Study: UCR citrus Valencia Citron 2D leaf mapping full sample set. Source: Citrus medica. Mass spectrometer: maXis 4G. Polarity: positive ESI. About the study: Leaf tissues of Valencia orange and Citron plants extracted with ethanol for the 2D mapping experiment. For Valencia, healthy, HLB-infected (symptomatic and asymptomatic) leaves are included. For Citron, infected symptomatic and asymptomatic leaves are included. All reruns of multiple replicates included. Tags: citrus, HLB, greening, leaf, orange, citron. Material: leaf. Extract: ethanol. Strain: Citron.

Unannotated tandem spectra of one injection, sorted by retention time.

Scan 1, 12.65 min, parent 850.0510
BEGIN PEAKS
m/z 807.9979 (100.00)
m/z 850.0544 (26.56)
m/z 809.0157 (16.78)
m/z 368.9792 (16.09)
m/z 449.7892 (10.49)
m/z 131.9552 (10.14)
m/z 221.9341 (10.14)
m/z 785.4914 (10.14)
m/z 245.9353 (9.79)
m/z 239.1714 (9.44)
m/z 518.4133 (9.09)
m/z 811.5930 (9.09)
m/z 301.2163 (8.74)
m/z 543.9645 (8.74)
m/z 847.3595 (8.74)
m/z 201.9617 (8.39)
m/z 236.9618 (8.39)
m/z 526.7761 (8.39)
m/z 456.8976 (8.04)
m/z 695.4493 (8.04)
m/z 152.0075 (7.69)
m/z 320.9152 (7.69)
m/z 384.7383 (7.69)
m/z 620.8346 (7.34)
m/z 754.5482 (7.34)
m/z 803.8231 (7.34)
m/z 846.0798 (7.34)
m/z 847.4086 (7.34)
m/z 847.4669 (7.34)
m/z 233.0442 (6.99)
m/z 247.9381 (6.99)
m/z 499.2415 (6.99)
m/z 675.9586 (6.99)
m/z 246.9360 (6.64)
m/z 255.9217 (6.64)
m/z 680.7120 (6.64)
END PEAKS

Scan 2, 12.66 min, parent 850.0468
BEGIN PEAKS
m/z 808.0040 (100.00)
m/z 808.9982 (22.05)
m/z 850.0588 (20.41)
m/z 245.9446 (13.06)
m/z 299.9273 (13.06)
m/z 287.8602 (12.24)
m/z 845.5861 (11.83)
m/z 366.9890 (11.43)
m/z 544.9494 (11.43)
m/z 209.0625 (11.02)
m/z 675.9971 (11.02)
m/z 190.9739 (10.61)
m/z 215.0543 (10.61)
m/z 677.7155 (10.61)
m/z 170.0382 (10.21)
m/z 275.9337 (10.21)
m/z 235.0021 (9.80)
m/z 274.9090 (9.80)
m/z 283.0530 (9.80)
m/z 327.1463 (9.39)
m/z 497.9691 (8.98)
m/z 619.4195 (8.98)
m/z 707.6241 (8.98)
m/z 833.6078 (8.98)
m/z 184.9753 (8.57)
m/z 234.9537 (8.57)
m/z 339.1766 (8.57)
m/z 437.3000 (8.57)
m/z 510.9246 (8.57)
m/z 709.8383 (8.57)
m/z 793.5416 (8.57)
m/z 225.8977 (8.16)
m/z 227.9171 (8.16)
m/z 250.9155 (8.16)
m/z 373.2150 (8.16)
m/z 653.7010 (8.16)
END PEAKS

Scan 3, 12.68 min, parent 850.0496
BEGIN PEAKS
m/z 807.9982 (100.00)
m/z 850.0499 (20.75)
m/z 809.0154 (17.52)
m/z 808.9559 (15.91)
m/z 808.0577 (15.64)
m/z 339.9499 (12.67)
m/z 248.9198 (11.05)
m/z 512.1553 (9.97)
m/z 349.1922 (9.44)
m/z 212.0759 (8.89)
m/z 543.9409 (8.36)
m/z 460.9803 (8.09)
m/z 455.8977 (7.55)
m/z 319.9276 (7.01)
m/z 433.1225 (6.74)
m/z 575.2587 (6.74)
m/z 175.9897 (6.47)
m/z 246.9362 (6.47)
m/z 287.2012 (6.47)
m/z 489.1868 (6.47)
m/z 523.9314 (6.47)
m/z 808.5302 (6.47)
m/z 462.9353 (6.20)
m/z 202.9219 (5.93)
m/z 366.9859 (5.93)
m/z 471.9634 (5.93)
m/z 178.0618 (5.66)
m/z 361.3259 (5.39)
m/z 513.2369 (5.39)
m/z 348.8790 (5.12)
m/z 368.9738 (5.12)
m/z 474.0898 (5.12)
m/z 592.6848 (5.12)
m/z 639.7032 (5.12)
m/z 683.5910 (5.12)
m/z 809.6782 (5.12)
END PEAKS

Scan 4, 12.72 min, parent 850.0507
BEGIN PEAKS
m/z 807.9990 (100.00)
m/z 850.0483 (21.53)
m/z 808.9969 (18.98)
m/z 694.0104 (14.97)
m/z 139.0750 (13.87)
m/z 126.0491 (13.50)
m/z 319.9365 (13.13)
m/z 675.9521 (12.41)
m/z 222.8667 (11.32)
m/z 245.9374 (11.32)
m/z 808.1044 (10.95)
m/z 127.0628 (10.22)
m/z 236.9597 (10.22)
m/z 218.9682 (9.49)
m/z 371.9630 (9.49)
m/z 419.2984 (9.49)
m/z 583.9824 (9.49)
m/z 165.1692 (9.12)
m/z 543.9338 (9.12)
m/z 358.9416 (8.76)
m/z 786.5316 (8.76)
m/z 807.8719 (8.76)
m/z 104.9925 (8.39)
m/z 185.8882 (8.39)
m/z 574.4807 (8.39)
m/z 599.2505 (8.39)
m/z 697.6172 (8.03)
m/z 711.2866 (8.03)
m/z 808.1533 (8.03)
m/z 168.0349 (7.67)
m/z 265.0270 (7.67)
m/z 391.9406 (7.67)
m/z 387.7512 (7.30)
m/z 478.8252 (7.30)
m/z 503.4474 (7.30)
m/z 808.9552 (7.30)
END PEAKS

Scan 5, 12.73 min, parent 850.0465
BEGIN PEAKS
m/z 808.0006 (100.00)
m/z 245.9390 (19.49)
m/z 850.0495 (11.00)
m/z 431.9564 (10.69)
m/z 250.9203 (10.06)
m/z 809.0009 (8.49)
m/z 525.4228 (8.18)
m/z 650.6294 (8.18)
m/z 132.9953 (7.86)
m/z 229.9461 (7.86)
m/z 191.9062 (7.55)
m/z 212.8134 (7.55)
m/z 263.1215 (7.55)
m/z 320.9369 (7.55)
m/z 223.9646 (7.23)
m/z 295.8934 (7.23)
m/z 254.9624 (6.92)
m/z 416.0135 (6.60)
m/z 808.0898 (6.60)
m/z 123.0779 (5.98)
m/z 429.9443 (5.98)
m/z 813.0220 (5.98)
m/z 216.9509 (5.66)
m/z 320.9113 (5.66)
m/z 309.9718 (5.35)
m/z 339.0804 (5.35)
m/z 267.0155 (5.03)
m/z 414.8016 (5.03)
m/z 472.9500 (5.03)
m/z 543.9606 (5.03)
m/z 817.0920 (5.03)
m/z 212.9138 (4.72)
m/z 684.9115 (4.72)
m/z 836.7236 (4.72)
m/z 317.9341 (4.40)
m/z 493.8651 (4.40)
END PEAKS

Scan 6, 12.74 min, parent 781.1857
BEGIN PEAKS
m/z 781.1907 (100.00)
m/z 373.1058 (7.79)
m/z 285.0136 (6.27)
m/z 299.0597 (6.20)
m/z 356.0721 (5.91)
m/z 225.0434 (5.33)
m/z 693.9868 (5.33)
m/z 372.1024 (5.26)
m/z 287.0052 (5.19)
m/z 447.1210 (4.97)
m/z 360.0344 (4.33)
m/z 268.9793 (4.18)
m/z 371.0950 (3.60)
m/z 779.5100 (3.53)
m/z 429.0969 (3.46)
m/z 695.9963 (3.46)
m/z 779.4789 (3.39)
m/z 446.1295 (3.24)
m/z 505.0844 (3.10)
m/z 286.0157 (2.96)
m/z 771.3538 (2.88)
m/z 355.0701 (2.67)
m/z 505.1132 (2.60)
m/z 522.1364 (2.52)
m/z 482.9832 (2.45)
m/z 281.0359 (2.38)
m/z 269.9903 (2.24)
m/z 284.0315 (2.24)
m/z 361.0384 (2.24)
m/z 695.0132 (2.24)
m/z 305.2083 (2.09)
m/z 402.8104 (2.09)
m/z 778.0716 (2.09)
m/z 169.0516 (2.02)
m/z 506.8975 (2.02)
m/z 448.1260 (1.95)
END PEAKS

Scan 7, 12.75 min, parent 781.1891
BEGIN PEAKS
m/z 781.1879 (100.00)
m/z 371.0984 (7.48)
m/z 372.1050 (4.86)
m/z 373.1038 (4.61)
m/z 356.0730 (4.57)
m/z 285.0116 (4.50)
m/z 446.1187 (3.68)
m/z 224.0658 (3.39)
m/z 223.0652 (2.86)
m/z 374.1075 (2.60)
m/z 357.0695 (2.50)
m/z 299.0654 (2.40)
m/z 300.0648 (2.33)
m/z 301.0671 (2.28)
m/z 448.1194 (1.80)
m/z 355.0768 (1.63)
m/z 505.1155 (1.61)
m/z 430.0898 (1.56)
m/z 298.0820 (1.49)
m/z 447.1140 (1.47)
m/z 281.0460 (1.42)
m/z 736.0183 (1.39)
m/z 225.0481 (1.37)
m/z 297.0844 (1.37)
m/z 431.0864 (1.27)
m/z 445.1371 (1.18)
m/z 520.1392 (1.18)
m/z 776.2382 (1.13)
m/z 503.0944 (0.99)
m/z 168.0359 (0.94)
m/z 344.0137 (0.91)
m/z 375.0941 (0.87)
m/z 359.0196 (0.84)
m/z 538.0829 (0.84)
m/z 192.0043 (0.82)
m/z 373.9880 (0.82)
END PEAKS

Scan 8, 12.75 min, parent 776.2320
BEGIN PEAKS
m/z 371.1033 (100.00)
m/z 299.0621 (99.02)
m/z 355.0731 (66.99)
m/z 223.0607 (66.36)
m/z 285.0136 (54.69)
m/z 225.0404 (46.34)
m/z 281.0549 (45.68)
m/z 297.0852 (44.34)
m/z 359.0245 (41.99)
m/z 357.0680 (37.33)
m/z 300.0612 (36.67)
m/z 356.0732 (33.67)
m/z 372.1096 (32.01)
m/z 445.1311 (31.32)
m/z 267.0029 (29.00)
m/z 446.1189 (28.00)
m/z 283.0321 (18.33)
m/z 693.9910 (18.01)
m/z 207.0395 (16.66)
m/z 303.0166 (16.33)
m/z 167.0504 (16.00)
m/z 341.0231 (15.66)
m/z 227.0352 (15.33)
m/z 287.0117 (14.66)
m/z 448.1241 (14.33)
m/z 519.1403 (14.33)
m/z 265.0180 (14.00)
m/z 373.1096 (14.00)
m/z 449.1205 (13.33)
m/z 505.1049 (13.33)
m/z 265.0461 (12.34)
m/z 149.0429 (11.66)
m/z 269.1584 (11.66)
m/z 773.3999 (11.66)
m/z 224.0648 (11.33)
m/z 278.9650 (11.33)
END PEAKS

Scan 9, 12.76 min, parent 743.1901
BEGIN PEAKS
m/z 299.0645 (100.00)
m/z 355.0665 (34.16)
m/z 149.0453 (31.47)
m/z 505.1068 (27.08)
m/z 359.0284 (26.59)
m/z 239.0974 (25.85)
m/z 415.0370 (24.39)
m/z 167.0554 (22.68)
m/z 431.0852 (20.73)
m/z 504.1098 (20.00)
m/z 429.0935 (19.75)
m/z 281.0550 (18.54)
m/z 503.1140 (16.10)
m/z 300.0657 (14.64)
m/z 225.0424 (13.90)
m/z 295.1044 (13.42)
m/z 227.0408 (12.93)
m/z 360.0281 (12.44)
m/z 344.9820 (11.95)
m/z 430.0924 (11.95)
m/z 326.9644 (11.22)
m/z 445.1119 (10.73)
m/z 283.0312 (10.24)
m/z 416.0376 (10.24)
m/z 268.9761 (9.75)
m/z 284.0365 (9.03)
m/z 418.9926 (9.03)
m/z 226.0446 (8.54)
m/z 343.9950 (8.29)
m/z 285.0260 (7.81)
m/z 341.0121 (7.81)
m/z 519.1389 (7.56)
m/z 342.0406 (7.32)
m/z 387.8026 (7.32)
m/z 469.1002 (7.32)
m/z 169.0479 (7.07)
END PEAKS

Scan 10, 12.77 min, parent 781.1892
BEGIN PEAKS
m/z 781.1891 (100.00)
m/z 371.1003 (5.47)
m/z 285.0116 (4.23)
m/z 355.0682 (4.12)
m/z 373.0952 (3.91)
m/z 299.0599 (3.41)
m/z 372.1044 (3.15)
m/z 445.1197 (2.82)
m/z 446.1199 (2.63)
m/z 694.0019 (2.31)
m/z 447.1211 (2.19)
m/z 736.0351 (1.96)
m/z 300.0673 (1.72)
m/z 359.0331 (1.72)
m/z 358.0662 (1.70)
m/z 223.0742 (1.64)
m/z 505.1012 (1.58)
m/z 298.0838 (1.30)
m/z 431.0857 (1.28)
m/z 225.0442 (1.18)
m/z 297.0825 (1.14)
m/z 357.0612 (1.05)
m/z 227.0418 (1.01)
m/z 286.0084 (1.01)
m/z 356.0653 (1.01)
m/z 374.1037 (1.01)
m/z 430.0864 (0.99)
m/z 448.1172 (0.99)
m/z 449.1069 (0.93)
m/z 224.0712 (0.90)
m/z 503.1055 (0.88)
m/z 208.0334 (0.86)
m/z 341.0210 (0.84)
m/z 746.1782 (0.84)
m/z 286.9946 (0.80)
m/z 356.0924 (0.80)
END PEAKS

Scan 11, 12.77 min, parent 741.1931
BEGIN PEAKS
m/z 299.0623 (100.00)
m/z 239.0946 (47.88)
m/z 359.0317 (39.82)
m/z 344.9853 (36.50)
m/z 429.0900 (27.49)
m/z 503.1053 (25.59)
m/z 281.0489 (25.12)
m/z 346.9748 (22.75)
m/z 225.0463 (22.28)
m/z 167.0585 (21.33)
m/z 431.0916 (21.33)
m/z 504.1095 (21.33)
m/z 300.0619 (19.91)
m/z 221.0828 (19.43)
m/z 355.0687 (18.96)
m/z 416.0438 (18.48)
m/z 563.0667 (16.11)
m/z 505.1110 (15.16)
m/z 283.0413 (14.70)
m/z 299.1245 (14.70)
m/z 267.0035 (14.22)
m/z 224.0647 (13.75)
m/z 251.8570 (13.75)
m/z 415.0061 (12.79)
m/z 149.0444 (11.85)
m/z 282.0458 (11.85)
m/z 282.0631 (11.85)
m/z 371.2020 (11.85)
m/z 227.0699 (11.38)
m/z 265.0264 (11.38)
m/z 281.8511 (11.38)
m/z 362.9915 (11.38)
m/z 461.9462 (11.38)
m/z 241.0927 (10.90)
m/z 398.9998 (10.90)
m/z 458.0164 (10.90)
END PEAKS

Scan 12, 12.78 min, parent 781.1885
BEGIN PEAKS
m/z 781.1867 (100.00)
m/z 371.0998 (7.87)
m/z 223.0676 (7.09)
m/z 285.0134 (5.53)
m/z 372.1007 (5.27)
m/z 693.9894 (5.27)
m/z 300.0685 (5.20)
m/z 373.1112 (5.01)
m/z 355.0741 (4.81)
m/z 357.0760 (4.29)
m/z 779.4800 (3.97)
m/z 297.0784 (3.84)
m/z 286.0130 (3.19)
m/z 447.1303 (3.06)
m/z 737.0413 (2.67)
m/z 778.4847 (2.60)
m/z 167.0598 (2.54)
m/z 359.0569 (2.34)
m/z 446.1172 (2.28)
m/z 505.1085 (2.21)
m/z 520.1244 (2.21)
m/z 734.5308 (2.21)
m/z 342.9981 (2.15)
m/z 445.1189 (2.08)
m/z 195.0287 (2.02)
m/z 356.1385 (2.02)
m/z 267.9965 (1.95)
m/z 386.1913 (1.89)
m/z 224.0573 (1.76)
m/z 356.0722 (1.76)
m/z 390.1459 (1.76)
m/z 733.4838 (1.76)
m/z 736.0458 (1.76)
m/z 91.0542 (1.69)
m/z 168.0636 (1.69)
m/z 448.1331 (1.69)
END PEAKS
